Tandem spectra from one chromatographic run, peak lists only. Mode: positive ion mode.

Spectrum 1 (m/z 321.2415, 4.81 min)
strong (>30%): 321.245
medium (5-30%): 319.227 128.893 223.130 261.176
weak (<5%): 168.066 241.047 291.099 283.111

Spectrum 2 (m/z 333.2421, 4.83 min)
strong (>30%): 333.243
medium (5-30%): 197.194 305.150 115.948 270.875 165.994

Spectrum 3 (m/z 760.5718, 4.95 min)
strong (>30%): 184.073
medium (5-30%): 758.572
weak (<5%): 563.645 191.108 757.637 458.708 321.241 718.907 352.138 548.865

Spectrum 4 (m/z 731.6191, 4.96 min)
strong (>30%): 184.073
medium (5-30%): 185.081 671.000 533.984 557.745 445.433 437.098 458.716 524.995 459.121

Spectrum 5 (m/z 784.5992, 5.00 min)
strong (>30%): 184.073
medium (5-30%): 784.588 781.211 781.582 605.351 782.578 673.991 743.920
weak (<5%): 508.385 354.987

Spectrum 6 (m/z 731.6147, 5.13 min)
strong (>30%): 184.073
medium (5-30%): 731.606 184.038 598.979 353.172 525.406 400.271 682.274 400.784 666.817

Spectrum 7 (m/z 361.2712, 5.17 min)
strong (>30%): 361.273
medium (5-30%): 111.117 155.904 184.890 359.378
weak (<5%): 275.869

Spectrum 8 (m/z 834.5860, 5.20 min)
strong (>30%): 184.072 832.582
medium (5-30%): 773.509 834.593 650.517 363.285 82.943 717.478 649.515 559.841

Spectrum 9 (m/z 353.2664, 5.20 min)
strong (>30%): 353.269 331.303 313.293
medium (5-30%): 349.314 295.280 101.042 117.071 100.068 350.318 335.288

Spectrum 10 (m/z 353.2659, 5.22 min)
strong (>30%): 331.303
medium (5-30%): 332.311 77.006 313.281 115.060 127.097 333.295 81.060 131.093 349.326

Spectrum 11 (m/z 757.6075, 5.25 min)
strong (>30%): 184.073
medium (5-30%): 185.076
weak (<5%): 125.000 496.336

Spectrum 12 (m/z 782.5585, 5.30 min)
strong (>30%): 184.074
medium (5-30%): 782.563 185.076 724.487 723.492 600.511 599.513 577.515
weak (<5%): 780.533 737.252

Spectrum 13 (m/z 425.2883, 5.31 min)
strong (>30%): 425.287
medium (5-30%): 188.993 201.161 203.107 317.816 83.020 303.147 205.159 162.917 284.816

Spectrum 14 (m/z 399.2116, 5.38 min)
strong (>30%): 399.212
medium (5-30%): 377.265 358.192 253.144 379.336 349.978 348.002 353.832 397.355 319.300

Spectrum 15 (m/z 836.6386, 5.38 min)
strong (>30%): 184.073
medium (5-30%): 833.584 834.589 832.564 649.517 125.000 774.506 717.174 585.358
weak (<5%): 409.226

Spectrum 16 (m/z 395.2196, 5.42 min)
strong (>30%): 367.198 331.177 349.191 313.168 173.011 369.191 351.184
medium (5-30%): 368.202 158.995 333.175

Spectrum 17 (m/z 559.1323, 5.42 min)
strong (>30%): 559.133 301.210
medium (5-30%): 432.268 357.069 287.005 302.207 376.116 356.040 425.283 492.694

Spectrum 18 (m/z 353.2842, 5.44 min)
strong (>30%): 331.303 313.292 75.026
medium (5-30%): 332.315 158.993 147.082 331.172 314.289 173.007 174.992

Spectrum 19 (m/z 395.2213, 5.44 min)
strong (>30%): 331.176 367.200 349.193 313.166 189.005 368.211
medium (5-30%): 369.189 372.203 351.190 199.003

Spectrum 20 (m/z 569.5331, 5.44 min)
strong (>30%): 569.534
medium (5-30%): 566.580 567.309
weak (<5%): 552.518 551.522 567.581 283.286 551.051 190.903 317.245

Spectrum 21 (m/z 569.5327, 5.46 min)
strong (>30%): 569.536
medium (5-30%): 566.563 552.525 551.520 397.329 277.840 311.310 310.309 138.967 327.351

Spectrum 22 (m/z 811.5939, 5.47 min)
strong (>30%): 184.073
medium (5-30%): 811.604
weak (<5%): 185.077

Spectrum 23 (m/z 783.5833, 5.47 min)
strong (>30%): 184.073
medium (5-30%): 783.578 599.498 723.499 185.083
weak (<5%): 724.518 577.511 186.081 780.555 578.527

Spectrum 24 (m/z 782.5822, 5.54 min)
strong (>30%): 184.072
medium (5-30%): 185.073 146.981 197.961 86.096 723.484 724.497 780.546
weak (<5%): 577.518 599.901

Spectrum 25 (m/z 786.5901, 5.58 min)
strong (>30%): 184.074
medium (5-30%): 786.598 783.572 784.583 146.981 782.570 723.488
weak (<5%): 185.075 600.502 125.000

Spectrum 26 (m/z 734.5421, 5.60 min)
strong (>30%): 184.074
medium (5-30%): 731.615
weak (<5%): 185.079 731.568 732.605 426.239 211.048 353.303 345.100 732.572

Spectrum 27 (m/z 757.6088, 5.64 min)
strong (>30%): 184.073
weak (<5%): 185.075

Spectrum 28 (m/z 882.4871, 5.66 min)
strong (>30%): 882.486 305.980
medium (5-30%): 880.492 184.077 578.478 627.552 185.096 306.970 295.150 622.514

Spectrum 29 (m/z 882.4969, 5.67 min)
strong (>30%): 882.493 305.980
medium (5-30%): 184.072 880.488 307.980 627.535 146.983 302.990 229.957 285.149

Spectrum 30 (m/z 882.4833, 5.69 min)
strong (>30%): 882.492 305.980 283.023
medium (5-30%): 506.370 246.899 498.938 502.350 307.984 252.835 175.131

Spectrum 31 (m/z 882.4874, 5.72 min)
strong (>30%): 882.494 305.981
medium (5-30%): 627.532 341.299 880.484 484.696 567.766 183.957 269.237 698.247

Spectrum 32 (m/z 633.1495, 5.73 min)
strong (>30%): 633.152
medium (5-30%): 373.099 356.069 371.108 372.097
weak (<5%): 374.098 447.120 223.060 430.089 299.062

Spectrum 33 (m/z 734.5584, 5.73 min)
strong (>30%): 184.073
medium (5-30%): 734.569 185.075 478.327 731.607 269.107 732.592 383.381
weak (<5%): 177.092 190.909

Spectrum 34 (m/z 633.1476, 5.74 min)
strong (>30%): 633.151
medium (5-30%): 373.105 355.073 371.100 447.120 223.063 80.946 299.060
weak (<5%): 224.065 631.438

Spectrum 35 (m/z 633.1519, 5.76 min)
strong (>30%): 633.150
medium (5-30%): 630.234 332.109 306.093 374.106 631.503 323.108 372.078 631.388 155.040

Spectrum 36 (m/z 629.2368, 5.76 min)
strong (>30%): 331.103 629.241 343.101 332.109 371.098
medium (5-30%): 355.072 356.064 296.114 282.044 372.102

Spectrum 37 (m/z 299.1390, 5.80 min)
strong (>30%): 299.141
medium (5-30%): 168.870 195.102 212.888 121.047 257.124 202.981 213.114 253.143
weak (<5%): 215.884

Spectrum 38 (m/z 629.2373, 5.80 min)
strong (>30%): 331.102 629.235
medium (5-30%): 343.102 371.099 332.105 187.150 344.098 464.148 626.594 179.033

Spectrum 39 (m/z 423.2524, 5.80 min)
strong (>30%): 377.222 395.229 343.195 379.219
medium (5-30%): 155.036 173.009 360.211 359.205 359.276 400.234

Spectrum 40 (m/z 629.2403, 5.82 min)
strong (>30%): 331.102 332.105
medium (5-30%): 344.110 343.103 531.976 372.111 161.131 321.172 566.396 355.083

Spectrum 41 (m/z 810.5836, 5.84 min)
strong (>30%): 184.073
medium (5-30%): 808.573 185.077
weak (<5%): 749.520 146.982

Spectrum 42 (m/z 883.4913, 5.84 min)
strong (>30%): 305.980 883.500
medium (5-30%): 283.033 627.525 745.634 881.509 648.558 203.184 581.342 844.586

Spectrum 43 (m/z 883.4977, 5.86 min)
strong (>30%): 305.980
medium (5-30%): 881.512 880.482 306.984 627.544 880.526 881.695 666.323 242.850 579.487

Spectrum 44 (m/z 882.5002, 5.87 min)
strong (>30%): 305.980 882.496
medium (5-30%): 283.020 306.980 880.511 129.064 80.947 575.082 133.036 816.532

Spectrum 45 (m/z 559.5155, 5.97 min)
strong (>30%): 559.517
medium (5-30%): 557.402 80.948 461.424 446.805 456.702 131.084 481.133 221.137 101.054

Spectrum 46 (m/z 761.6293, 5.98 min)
strong (>30%): 184.074
medium (5-30%): 185.075

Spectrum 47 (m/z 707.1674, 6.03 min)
strong (>30%): 707.173
medium (5-30%): 300.073 447.112 373.112 184.074 402.737 372.112 343.012 355.073 223.067

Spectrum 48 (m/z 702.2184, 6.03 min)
strong (>30%): 355.068 446.137 297.080 373.095 371.095 445.126 223.068 429.093 266.999 372.098

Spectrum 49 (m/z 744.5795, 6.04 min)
strong (>30%): 184.072
medium (5-30%): 744.581 539.005 329.130 463.341 341.022 200.034 246.833 381.289 458.683

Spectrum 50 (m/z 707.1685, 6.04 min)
strong (>30%): 707.168
medium (5-30%): 357.070
weak (<5%): 355.066 372.100 285.008 343.014 448.128 373.100 224.060 431.085

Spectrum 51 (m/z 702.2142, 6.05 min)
strong (>30%): 355.073 371.104 445.123 429.088 299.060 446.127 359.026 223.068 447.118
medium (5-30%): 356.071

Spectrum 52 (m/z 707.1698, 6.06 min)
strong (>30%): 707.169
medium (5-30%): 373.100 267.001 705.606
weak (<5%): 447.116 297.081 357.063 448.123 705.513 476.896

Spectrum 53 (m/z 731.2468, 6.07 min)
strong (>30%): 184.073
medium (5-30%): 434.741 491.350 232.945 577.351 712.021 571.350 185.077 361.789 124.998

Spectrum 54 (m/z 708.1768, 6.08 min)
strong (>30%): 708.168
medium (5-30%): 184.075 705.537 497.665 90.973 626.839 355.070 653.400 361.022 111.077

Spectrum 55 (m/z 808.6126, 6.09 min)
strong (>30%): 184.073
medium (5-30%): 749.515
weak (<5%): 806.579 626.513 625.516 603.525 369.121 750.516

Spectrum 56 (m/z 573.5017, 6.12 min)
strong (>30%): 573.493
medium (5-30%): 570.475 571.325 206.916 373.247 571.095 335.077 518.483 431.772 500.460

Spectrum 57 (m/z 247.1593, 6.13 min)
strong (>30%): 124.088
medium (5-30%): 125.090 189.114
weak (<5%): 80.948 224.868 102.093 235.894 217.890

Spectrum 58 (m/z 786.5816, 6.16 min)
strong (>30%): 184.074
medium (5-30%): 783.571 782.573 185.077
weak (<5%): 784.577 146.981 723.500

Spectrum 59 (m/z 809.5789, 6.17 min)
strong (>30%): 184.073
medium (5-30%): 809.591 749.517 626.516
weak (<5%): 185.078 306.806 750.506 806.515 806.568 298.220

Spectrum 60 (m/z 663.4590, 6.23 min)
strong (>30%): 663.459 551.334 495.269 607.397
medium (5-30%): 496.263 608.395 607.344 439.199 661.455 284.811

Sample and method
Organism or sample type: Homo sapiens
Acquired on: maXis
Data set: DrugMetabolism
